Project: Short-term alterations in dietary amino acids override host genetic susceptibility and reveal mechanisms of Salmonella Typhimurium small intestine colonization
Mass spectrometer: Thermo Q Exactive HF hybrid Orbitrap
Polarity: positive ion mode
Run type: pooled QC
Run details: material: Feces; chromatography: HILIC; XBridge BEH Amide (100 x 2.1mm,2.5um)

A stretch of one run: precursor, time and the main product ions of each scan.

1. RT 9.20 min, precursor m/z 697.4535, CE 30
70.0651 2
175.1191 100
349.2307 34

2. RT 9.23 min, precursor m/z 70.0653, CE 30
68.0496 2
70.0652 100

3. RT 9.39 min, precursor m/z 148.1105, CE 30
84.0813 31
85.0845 100
130.0865 2
131.0901 31

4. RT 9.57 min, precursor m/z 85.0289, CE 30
55.0182 7
57.0338 30
85.0289 100

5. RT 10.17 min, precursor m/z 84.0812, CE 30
55.0546 3
56.0498 27
67.0544 2
84.0813 100

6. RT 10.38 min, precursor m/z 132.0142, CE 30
73.0934 20
86.0970 100
101.9344 17
124.0050 16

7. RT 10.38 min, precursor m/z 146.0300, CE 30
66.8066 10
72.0809 100
85.1515 9
90.9646 10
97.2859 8
112.1124 27

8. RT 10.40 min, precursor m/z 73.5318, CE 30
50.5164 4
53.0190 4
56.0497 6
58.9982 2
62.0240 96
62.5246 5
67.9982 7
71.0291 100
71.5297 9

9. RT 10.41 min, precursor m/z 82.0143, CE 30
62.0240 91
71.0291 100
80.0348 8
82.0144 52

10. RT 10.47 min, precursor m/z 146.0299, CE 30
50.3666 11
51.9643 11
54.5805 11
56.8684 11
72.0809 100
81.8325 14
112.1124 16

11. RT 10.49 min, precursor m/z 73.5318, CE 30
50.5164 4
56.0498 6
59.5212 3
62.0240 86
62.5246 6
67.0217 2
67.9982 5
71.0292 100
71.5295 6

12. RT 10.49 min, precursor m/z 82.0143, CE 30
62.0240 100
71.0291 91
80.0347 7
82.0143 49

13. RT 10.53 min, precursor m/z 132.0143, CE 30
86.0969 100
90.0553 21

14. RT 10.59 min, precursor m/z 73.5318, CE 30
53.7657 7
56.0498 46
56.1716 6
59.4713 6
59.6423 7
62.0241 74
62.5247 9
66.9802 7
71.0292 100
71.5299 11

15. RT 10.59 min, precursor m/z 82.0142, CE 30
62.0240 90
71.0291 100
82.0142 45

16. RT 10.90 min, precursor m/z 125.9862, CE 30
84.9601 100
102.9704 6

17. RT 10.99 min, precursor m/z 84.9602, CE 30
56.9651 28
57.0339 4
68.0494 3
84.9601 100

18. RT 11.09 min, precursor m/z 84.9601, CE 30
56.9651 27
68.0497 3
84.9602 100

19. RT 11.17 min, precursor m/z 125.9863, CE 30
84.9602 100

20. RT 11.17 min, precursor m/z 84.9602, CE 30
56.9651 27
84.9602 100

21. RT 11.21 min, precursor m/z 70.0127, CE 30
56.9651 100
58.5049 40
63.1410 2
67.5100 34

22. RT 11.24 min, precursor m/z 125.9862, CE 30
84.9602 100

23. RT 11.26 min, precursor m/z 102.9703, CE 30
51.0289 40
64.9466 36
84.9601 100

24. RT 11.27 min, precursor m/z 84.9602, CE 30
56.9651 26
65.9349 1
84.9601 100

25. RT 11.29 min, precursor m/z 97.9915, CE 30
56.9424 10
56.9651 100
72.9369 5
81.0450 7
97.9914 9

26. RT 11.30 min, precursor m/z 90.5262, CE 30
52.8760 21
56.9652 100
58.5048 34
67.5100 59
76.5153 41
82.3100 24

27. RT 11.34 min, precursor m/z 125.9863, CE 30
84.9602 100
102.9702 3

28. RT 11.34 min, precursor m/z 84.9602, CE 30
56.9651 28
58.0569 1
84.9602 100

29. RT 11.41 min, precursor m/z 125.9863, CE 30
84.9602 100
102.9705 3

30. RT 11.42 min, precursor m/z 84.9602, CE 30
56.9651 29
84.9602 100

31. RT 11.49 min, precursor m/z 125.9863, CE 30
84.9601 100
102.9704 4

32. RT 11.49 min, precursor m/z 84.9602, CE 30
56.9650 29
68.0494 1
84.9601 100

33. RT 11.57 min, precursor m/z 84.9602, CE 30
56.9651 30
58.9491 1
84.9602 100

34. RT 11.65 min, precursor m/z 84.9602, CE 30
56.9651 29
84.9602 100

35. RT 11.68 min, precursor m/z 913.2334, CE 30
65.0125 4
70.0651 8
121.0285 5
167.0337 3
197.0442 3
261.0278 4
274.0923 13
279.0408 4
292.1024 4
321.0493 23
363.0592 11
381.0717 5
423.0819 9
507.1028 7
525.1118 7
585.1345 100
645.1547 7
867.2229 6

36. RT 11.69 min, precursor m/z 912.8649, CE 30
70.0651 10
121.0285 6
167.0340 7
197.0453 5
207.8750 7
274.0921 27
292.1028 8
321.0493 17
363.0592 10
423.0807 11
507.1025 8
525.1136 7
585.0286 4
585.1348 100
645.1529 9
660.2832 8
867.2310 6
876.4010 5

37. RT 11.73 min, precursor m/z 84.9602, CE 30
53.9905 2
56.9651 29
84.9602 100

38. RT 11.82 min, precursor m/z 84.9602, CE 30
55.9709 2
56.9651 30
84.9602 100

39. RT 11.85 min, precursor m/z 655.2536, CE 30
58.9672 5
63.0459 6
110.0714 16
209.1045 10
305.0840 18
373.1578 8
467.1389 11
509.6854 6
637.2357 8
655.2492 100

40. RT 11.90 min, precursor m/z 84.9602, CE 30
56.9651 29
84.9602 100

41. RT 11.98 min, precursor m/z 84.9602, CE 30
56.9651 27
84.9602 100

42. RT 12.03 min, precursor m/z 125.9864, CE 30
84.9602 100
102.9703 5

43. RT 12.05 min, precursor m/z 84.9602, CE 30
56.9650 27
84.9602 100

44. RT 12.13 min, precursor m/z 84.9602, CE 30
56.9650 27
73.8751 3
84.9602 100

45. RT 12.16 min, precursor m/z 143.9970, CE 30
58.8997 11
71.5101 9
73.0284 58
82.5962 9
84.9602 100
109.6968 8

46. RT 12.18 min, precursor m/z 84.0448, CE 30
52.2833 3
56.0498 50
72.1105 4
84.0449 100

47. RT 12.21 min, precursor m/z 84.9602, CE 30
56.9651 24
83.0675 2
84.9602 100

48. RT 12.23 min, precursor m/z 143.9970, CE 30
66.9190 7
73.0284 48
84.9602 100

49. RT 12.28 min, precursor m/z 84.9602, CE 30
56.9651 29
68.0495 5
84.9602 100

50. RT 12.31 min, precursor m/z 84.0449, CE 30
55.0549 4
56.0498 53
84.0449 100

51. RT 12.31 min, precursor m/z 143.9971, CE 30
73.0283 52
84.9602 100
97.9917 11

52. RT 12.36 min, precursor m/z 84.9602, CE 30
56.9651 28
57.0339 6
72.9971 4
84.9602 100

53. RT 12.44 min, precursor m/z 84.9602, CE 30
56.9650 27
68.0496 5
84.9602 100

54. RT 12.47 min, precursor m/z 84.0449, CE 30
56.0498 42
71.0437 5
84.0449 100

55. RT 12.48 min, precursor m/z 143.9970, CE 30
50.1734 8
73.0283 55
84.9602 100
89.2775 8
97.9915 9
114.5717 9
126.5863 7

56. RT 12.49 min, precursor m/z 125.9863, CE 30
84.9602 100
102.9706 6

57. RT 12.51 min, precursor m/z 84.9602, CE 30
56.9651 28
84.9602 100

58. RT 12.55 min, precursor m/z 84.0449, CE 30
51.8563 4
56.0498 44
84.0449 100

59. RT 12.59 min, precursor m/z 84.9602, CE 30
55.0183 4
56.9651 23
57.0339 15
84.9602 100

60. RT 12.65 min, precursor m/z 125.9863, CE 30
84.9602 100
102.9703 6
